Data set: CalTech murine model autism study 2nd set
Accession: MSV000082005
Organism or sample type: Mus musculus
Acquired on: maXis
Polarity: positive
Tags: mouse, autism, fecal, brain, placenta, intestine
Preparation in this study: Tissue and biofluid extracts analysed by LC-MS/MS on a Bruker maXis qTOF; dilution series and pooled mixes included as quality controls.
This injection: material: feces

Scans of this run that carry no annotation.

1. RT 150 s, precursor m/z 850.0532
218.082:8 241.072:9 376.904:9 543.015:9 655.484:9 675.967:17 684.825:8 695.990:11 710.311:11 723.053:10 769.883:8 808.000:100 809.013:30 850.060:45

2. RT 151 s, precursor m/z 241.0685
115.072:5 122.053:7 158.977:6 175.117:4 181.052:5 188.109:6 203.133:6 210.109:6 223.099:6 225.137:7 231.966:5 234.983:7 236.037:4 241.067:100

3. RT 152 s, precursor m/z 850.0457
239.077:7 248.106:8 290.147:10 339.938:7 409.164:7 457.138:7 586.792:8 642.160:8 678.239:8 683.959:8 808.001:100 809.022:13 838.273:9 850.048:81

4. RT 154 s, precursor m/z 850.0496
159.074:8 176.088:10 178.062:8 328.317:8 340.022:8 497.654:10 504.673:10 561.352:8 655.975:12 675.981:13 758.166:9 807.994:100 809.005:27 850.044:63

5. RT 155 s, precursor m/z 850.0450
99.071:10 168.073:10 182.968:9 227.100:10 245.933:10 358.099:10 425.059:10 559.941:11 672.801:9 675.973:12 683.193:10 807.999:100 808.997:14 850.054:38

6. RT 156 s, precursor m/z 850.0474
182.071:8 284.123:9 328.942:9 359.964:8 492.897:9 522.002:9 543.960:10 603.238:8 655.983:10 675.974:8 756.673:8 808.003:100 809.021:18 850.044:20

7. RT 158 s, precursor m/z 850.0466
229.150:6 268.095:6 449.008:6 492.087:6 515.909:8 543.972:6 585.777:6 592.100:6 659.071:6 675.974:21 807.874:11 807.999:100 809.014:18 850.035:25

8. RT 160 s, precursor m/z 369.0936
105.066:10 120.082:16 122.061:10 182.117:14 193.121:14 216.073:10 223.040:10 270.095:10 290.082:9 313.092:14 341.124:12 366.677:9 367.183:11 369.095:100

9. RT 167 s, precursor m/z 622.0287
150.064:5 249.122:5 269.988:5 309.946:5 393.184:5 431.054:5 475.994:5 477.985:10 539.995:6 540.023:5 558.014:7 608.221:5 620.146:5 622.025:100

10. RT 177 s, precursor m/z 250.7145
75.090:74 81.074:68 112.074:71 141.034:71 159.115:89 161.090:66 187.140:82 213.146:63 213.177:97 233.175:95 233.199:82 234.148:71 242.208:100 249.089:79

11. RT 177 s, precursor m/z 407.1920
86.094:11 147.057:9 159.063:8 167.065:9 175.065:13 204.069:8 211.130:8 287.058:8 371.152:14 375.092:8 385.868:8 387.070:21 405.187:8 407.193:100

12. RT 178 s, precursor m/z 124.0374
113.964:15 124.038:100

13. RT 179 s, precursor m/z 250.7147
112.074:23 157.100:24 159.125:29 161.136:35 173.134:27 185.121:31 187.148:30 188.015:34 198.152:22 199.150:25 214.176:29 219.196:22 233.194:100 242.211:54

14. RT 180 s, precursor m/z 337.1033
111.044:11 171.133:12 179.113:10 183.116:10 210.039:11 210.086:11 218.989:14 231.210:11 243.941:15 285.073:10 287.247:12 329.711:11 335.130:14 337.105:100

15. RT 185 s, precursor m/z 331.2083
149.015:12 163.106:13 189.151:10 197.129:11 266.213:11 267.019:14 280.120:11 288.079:14 298.189:10 311.194:12 315.105:14 329.173:14 329.201:26 331.209:100

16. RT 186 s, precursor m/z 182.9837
97.965:9 109.101:8 115.061:9 118.943:9 131.975:27 141.958:42 155.118:11 159.059:14 159.969:100 160.970:14 161.109:13 164.987:11 177.956:9 177.985:9

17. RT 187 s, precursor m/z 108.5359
87.006:100 93.944:26 95.991:33 96.011:58

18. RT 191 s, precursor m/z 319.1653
109.063:12 124.072:11 148.077:44 166.087:100 177.073:11 190.085:14 194.084:43 231.014:10 283.149:19 286.112:11 291.168:20 301.151:69 304.116:12 319.161:60

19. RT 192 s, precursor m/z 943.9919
204.132:15 298.136:15 319.063:17 324.189:14 341.928:15 379.140:14 383.413:16 473.678:19 548.303:17 567.886:17 638.145:20 742.755:15 797.039:19 943.986:100

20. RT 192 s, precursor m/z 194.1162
101.023:11 137.049:12 148.997:8 158.072:10 177.852:9 194.116:100

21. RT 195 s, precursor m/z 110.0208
87.004:14 87.386:2 89.507:4 96.009:24 97.790:2 98.513:100 98.715:5 99.015:4 106.517:5 107.520:5

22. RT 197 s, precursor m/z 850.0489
328.972:6 340.159:9 559.226:6 563.957:7 589.438:6 675.987:8 692.248:6 700.567:7 749.575:8 769.660:7 808.001:100 809.007:13 848.204:7 850.045:44

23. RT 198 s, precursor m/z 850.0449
120.084:14 205.053:15 255.141:11 313.158:12 411.948:13 435.753:10 451.955:14 662.196:15 675.978:14 707.086:11 807.925:24 808.001:100 808.985:19 850.040:32

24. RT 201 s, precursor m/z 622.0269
120.081:6 203.998:4 245.939:8 274.936:6 332.938:6 372.655:4 393.919:5 413.978:7 455.990:8 520.270:7 542.177:5 602.044:5 620.326:5 622.031:100

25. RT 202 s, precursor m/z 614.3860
355.160:4 392.294:5 410.300:10 428.328:9 429.322:4 499.389:13 500.390:6 513.187:4 516.419:21 517.410:15 534.426:77 535.435:15 611.339:6 614.381:100

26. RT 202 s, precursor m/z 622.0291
122.059:4 143.037:4 233.110:4 265.945:4 331.954:6 347.680:5 377.101:4 391.974:5 475.997:7 540.004:13 579.240:4 584.497:4 620.310:5 622.027:100

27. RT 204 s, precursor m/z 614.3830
272.168:9 274.882:7 389.261:10 516.416:16 517.419:10 534.427:100 535.432:19 536.430:10 576.240:12 611.339:12 611.438:10 612.284:20 612.425:9 614.377:34

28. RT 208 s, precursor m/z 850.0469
167.074:9 229.004:8 276.102:8 316.785:8 335.076:7 501.383:8 534.045:8 549.831:8 611.956:7 640.756:9 675.981:12 808.005:100 809.001:20 850.042:35

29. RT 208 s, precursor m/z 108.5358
95.988:13 96.222:5 98.512:100 105.015:14

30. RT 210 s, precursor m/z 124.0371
84.962:32 101.017:16 113.965:30 124.035:100

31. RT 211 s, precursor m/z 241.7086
107.085:26 119.082:32 129.068:26 145.089:36 154.127:36 159.118:61 172.106:27 175.149:27 183.146:43 199.167:50 211.156:25 226.776:35 233.196:100 237.894:34

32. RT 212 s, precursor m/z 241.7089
95.079:33 107.085:41 109.100:35 117.068:33 133.099:33 138.105:45 147.118:41 186.158:41 192.138:35 196.125:41 200.157:41 226.947:55 233.201:100 239.185:35

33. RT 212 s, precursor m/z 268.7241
95.088:27 105.084:15 112.075:17 119.084:16 134.976:17 147.111:16 178.139:22 185.127:26 199.147:16 233.193:31 242.165:15 242.211:100 243.211:23 251.217:47

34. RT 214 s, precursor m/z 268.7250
141.032:37 169.106:39 175.987:31 181.083:49 191.017:39 193.160:44 195.151:39 198.143:43 213.168:32 223.149:40 234.202:67 242.218:100 251.217:60 258.088:50

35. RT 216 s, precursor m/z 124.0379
84.960:45 100.033:24 111.994:20 113.960:13 124.041:100

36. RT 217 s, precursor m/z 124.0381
82.074:10 84.955:8 124.040:100

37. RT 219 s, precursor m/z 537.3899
148.004:100 164.077:11 337.260:9 376.089:8 499.300:14 501.365:29 502.259:26 502.369:10 503.259:12 504.213:13 520.271:40 521.271:14 535.247:10 537.385:67

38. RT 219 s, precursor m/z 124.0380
78.036:21 90.947:32 124.037:100

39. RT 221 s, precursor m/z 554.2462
104.940:6 211.157:6 247.136:8 324.935:6 328.788:6 460.489:7 500.221:11 518.218:9 518.245:7 536.232:41 537.227:10 539.249:7 551.403:7 554.247:100

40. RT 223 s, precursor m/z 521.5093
184.070:13 245.019:11 247.930:12 269.964:12 338.843:11 339.980:11 410.282:16 448.350:42 449.352:35 498.494:32 507.482:30 507.516:12 519.297:19 519.416:100

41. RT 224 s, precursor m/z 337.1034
125.078:10 164.914:9 176.225:13 179.047:12 188.093:11 237.066:11 249.041:11 261.071:11 294.232:10 309.246:13 317.149:10 317.963:10 331.218:12 337.104:100

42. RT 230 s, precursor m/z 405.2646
143.085:33 171.127:24 200.160:21 205.099:16 243.154:19 287.163:19 326.978:15 341.262:21 351.250:16 369.247:91 371.255:16 387.252:66 389.269:20 405.259:100

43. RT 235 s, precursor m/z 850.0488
438.324:7 449.061:7 523.965:7 569.215:8 675.988:13 690.156:7 694.053:7 711.241:8 721.614:7 773.935:8 801.186:7 808.003:100 809.004:32 850.051:39

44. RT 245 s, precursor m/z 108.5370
87.004:21 95.008:9 97.514:27 98.512:100 99.215:4 103.453:7 106.519:13

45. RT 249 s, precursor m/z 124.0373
80.051:22 94.028:14 100.035:31 124.040:100

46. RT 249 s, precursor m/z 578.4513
148.004:10 161.134:10 171.150:8 208.070:7 351.194:7 377.145:7 444.288:8 474.246:7 475.205:8 533.512:8 543.448:10 560.432:8 575.328:13 578.451:100

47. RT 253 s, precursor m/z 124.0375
84.960:18 108.964:25 122.030:19 124.038:100

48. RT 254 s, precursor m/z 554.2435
109.107:6 161.134:14 171.117:6 453.341:10 471.347:8 500.209:15 518.222:8 519.231:7 524.287:6 536.235:11 538.279:6 551.285:7 552.340:13 554.244:100

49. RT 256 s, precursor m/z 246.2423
155.078:10 171.032:10 183.020:9 189.056:11 198.998:10 204.946:13 207.102:11 208.109:12 216.115:11 221.974:13 225.118:13 234.124:13 243.121:23 246.240:100

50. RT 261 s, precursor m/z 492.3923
159.113:21 355.238:21 412.319:48 447.363:31 447.871:37 456.371:22 456.880:40 465.375:100 466.386:42 474.385:24 474.862:42 475.396:23 483.394:32 488.078:23

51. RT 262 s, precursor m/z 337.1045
127.084:19 151.104:10 189.166:11 219.177:10 254.175:11 265.887:10 272.851:10 277.178:16 285.017:10 289.071:12 298.149:13 331.219:19 335.236:17 337.102:100

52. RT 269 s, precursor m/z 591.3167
207.060:9 227.141:13 270.141:10 299.140:57 300.140:12 348.216:10 406.210:15 441.243:11 465.223:10 466.234:100 467.240:34 513.062:10 589.306:17 591.316:99

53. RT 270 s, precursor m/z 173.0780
84.962:19 122.017:10 126.985:10 131.011:11 131.930:14 132.001:10 145.101:9 148.016:12 149.055:13 149.935:28 150.015:100 150.973:10 153.006:14 173.078:56

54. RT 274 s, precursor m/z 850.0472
225.093:11 359.947:11 440.190:11 492.137:9 563.986:9 635.531:10 676.995:13 695.988:9 800.729:12 807.776:10 808.006:100 809.001:38 846.384:10 850.048:72

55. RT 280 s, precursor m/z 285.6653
190.092:17 191.099:14 200.115:13 206.112:41 215.118:37 224.127:98 233.127:29 242.138:52 245.141:14 251.139:100 260.147:82 263.153:40 269.141:16 272.155:96

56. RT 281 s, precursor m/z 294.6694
99.085:26 113.961:44 115.961:26 154.988:100 159.116:23 193.063:23 214.100:88 223.106:95 232.114:62 235.119:53 245.136:32 273.131:32 282.144:27 293.138:24

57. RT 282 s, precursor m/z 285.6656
206.113:17 215.119:40 224.125:100 225.128:8 233.129:59 242.137:27 251.142:42 252.142:10 260.147:59 263.151:22 269.107:11 272.156:75 274.156:26 283.161:12

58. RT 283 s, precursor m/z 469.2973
355.267:50 411.220:39 419.262:56 429.231:35 431.277:65 437.280:35 446.283:98 446.782:71 447.240:75 448.235:42 448.782:36 457.789:81 458.292:42 467.313:100

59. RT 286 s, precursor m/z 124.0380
80.048:21 109.998:10 124.037:100

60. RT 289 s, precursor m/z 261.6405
123.074:15 157.088:15 169.086:15 173.061:16 175.070:24 182.076:20 188.070:15 217.083:18 223.116:53 230.040:21 232.122:62 241.130:100 250.114:14 250.139:50

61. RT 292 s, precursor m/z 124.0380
83.058:18 84.961:16 96.043:19 118.033:17 124.037:100

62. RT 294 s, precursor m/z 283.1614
81.072:14 159.119:12 187.095:11 200.112:19 205.097:13 206.111:23 215.117:59 224.124:83 233.131:100 242.129:19 260.144:22 272.161:25 274.156:45 283.159:19

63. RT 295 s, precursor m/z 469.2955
355.262:23 429.231:25 431.280:19 437.277:36 437.777:25 446.280:100 446.781:36 447.240:75 447.282:16 448.243:17 448.784:13 449.283:8 457.787:13 458.287:8

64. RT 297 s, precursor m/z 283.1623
140.042:16 184.986:15 189.094:18 205.090:15 206.118:28 215.121:36 224.123:100 233.129:36 242.136:22 251.140:16 254.149:20 260.147:14 272.158:19 274.154:24

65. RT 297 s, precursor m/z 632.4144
95.090:14 301.079:12 355.268:25 422.274:15 425.172:17 429.231:17 446.779:19 447.244:27 448.253:17 465.249:24 568.511:12 581.599:14 588.251:14 632.410:100

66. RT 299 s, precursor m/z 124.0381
123.054:100 124.010:6 124.040:41 124.064:5 124.090:16

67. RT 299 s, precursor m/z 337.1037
146.093:11 177.059:12 211.063:12 227.060:10 277.050:10 277.071:10 314.660:11 316.660:16 328.941:11 333.125:12 334.239:13 334.894:13 335.223:13 337.105:100

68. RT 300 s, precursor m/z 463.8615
159.116:27 394.300:18 409.827:23 410.343:26 412.316:22 413.335:24 418.833:96 419.341:42 427.352:18 427.849:100 428.344:96 428.849:22 436.847:27 437.348:23

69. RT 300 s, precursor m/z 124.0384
84.962:12 113.949:8 113.962:22 124.038:100

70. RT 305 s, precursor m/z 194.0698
77.007:30 128.965:28 130.997:21 135.004:19 135.043:100 172.980:31 173.053:30 177.846:20 190.036:44

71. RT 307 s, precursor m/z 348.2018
99.080:12 113.058:100 114.065:12 129.887:22 147.114:13 223.196:15 234.996:12 245.190:13 275.941:18 304.981:12 313.984:20 317.189:15 328.229:16 334.220:18

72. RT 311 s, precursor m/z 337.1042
115.065:15 141.952:15 174.961:16 187.004:16 214.130:23 215.119:14 275.078:15 308.108:23 313.101:16 313.167:13 319.195:25 326.678:17 333.194:17 337.105:100

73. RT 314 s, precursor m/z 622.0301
175.050:5 209.950:5 248.181:6 291.935:5 393.964:9 477.989:11 484.224:6 539.303:5 540.004:16 540.320:6 544.743:5 558.009:5 561.110:5 622.030:100

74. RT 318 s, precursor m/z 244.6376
147.115:9 170.085:11 177.990:6 183.088:11 200.105:6 206.114:8 207.119:7 211.105:8 215.120:22 224.122:34 233.131:80 239.181:7 242.134:100 243.136:9

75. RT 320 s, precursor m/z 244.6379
95.089:13 121.101:11 170.081:25 178.079:11 195.053:11 206.087:11 206.116:20 215.129:12 224.122:52 225.127:13 233.131:98 239.179:14 241.107:11 242.135:100

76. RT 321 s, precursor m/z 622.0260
187.144:7 231.903:6 269.934:9 309.952:7 349.963:6 471.032:6 475.997:7 491.937:7 527.205:6 540.012:14 571.463:6 583.273:6 620.316:7 622.026:100

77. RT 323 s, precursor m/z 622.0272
203.962:5 260.928:7 274.929:7 285.952:7 287.951:7 474.838:6 475.995:11 509.499:6 539.258:7 540.013:7 580.313:5 614.899:5 620.135:5 622.026:100

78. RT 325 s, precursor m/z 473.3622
111.081:29 119.084:30 157.102:25 161.132:26 173.132:32 175.147:27 201.164:33 409.310:33 418.331:41 426.843:45 427.329:38 437.352:36 455.350:42 473.358:100

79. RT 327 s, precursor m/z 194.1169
135.042:12 143.001:8 147.038:12 170.976:10 181.976:6 194.115:100

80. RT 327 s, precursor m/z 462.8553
147.115:28 173.129:14 395.309:13 409.827:17 417.825:16 418.333:14 418.833:22 426.835:28 427.333:31 428.349:22 428.854:17 435.841:100 436.340:73 446.314:15

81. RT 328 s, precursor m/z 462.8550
381.795:8 394.309:7 410.307:8 417.830:19 418.340:16 418.836:21 419.344:8 426.831:30 427.336:22 427.840:15 435.839:100 436.264:8 436.339:65 436.836:15

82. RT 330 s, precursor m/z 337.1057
121.089:10 147.117:10 175.019:11 175.034:10 183.084:18 201.040:11 236.003:9 272.138:9 307.166:10 318.701:20 335.160:11 335.189:10 335.228:15 337.108:100

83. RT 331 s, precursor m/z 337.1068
122.129:15 188.088:14 238.154:12 248.034:9 253.063:9 263.011:10 298.149:10 311.217:10 314.201:14 327.657:14 332.212:15 335.220:10 335.328:10 337.110:100

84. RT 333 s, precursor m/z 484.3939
123.113:25 175.112:20 384.338:21 394.308:22 429.301:21 439.365:63 439.868:23 448.881:24 457.364:29 466.895:28 475.392:96 475.894:37 482.311:21 484.392:100

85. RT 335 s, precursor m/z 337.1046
89.063:15 108.926:18 144.970:14 172.023:11 196.072:13 206.093:13 230.915:16 238.197:11 269.833:12 300.680:12 323.680:14 328.231:12 331.209:16 337.106:100

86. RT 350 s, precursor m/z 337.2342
96.091:70 133.103:100 153.052:66 163.003:61 173.116:93 221.030:70 231.742:59 241.176:70 262.911:70 306.147:59 307.711:68 319.153:61 325.155:59 335.216:93

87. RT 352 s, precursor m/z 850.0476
117.069:7 147.121:7 187.153:13 287.960:8 536.268:8 604.853:9 635.988:7 656.740:7 667.656:9 706.256:7 722.292:7 807.997:100 809.014:7 850.055:28

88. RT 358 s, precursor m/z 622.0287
187.142:5 246.967:5 331.949:5 332.950:5 367.453:5 393.979:5 413.972:5 435.252:6 475.995:7 540.009:17 585.216:5 619.261:6 620.404:6 622.027:100

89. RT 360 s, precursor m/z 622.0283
131.003:6 150.006:6 245.936:6 331.950:5 355.909:6 413.982:7 477.993:5 540.010:11 571.140:5 584.948:5 591.597:10 619.293:10 619.397:10 622.027:100

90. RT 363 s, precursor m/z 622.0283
142.936:7 185.946:8 227.921:9 245.938:12 329.862:8 394.969:7 414.968:8 415.968:15 540.002:19 552.184:7 591.705:7 619.405:26 620.408:14 622.025:100

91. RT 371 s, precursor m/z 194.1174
135.041:9 136.048:12 137.095:11 151.928:11 167.067:9 170.982:5 194.115:100
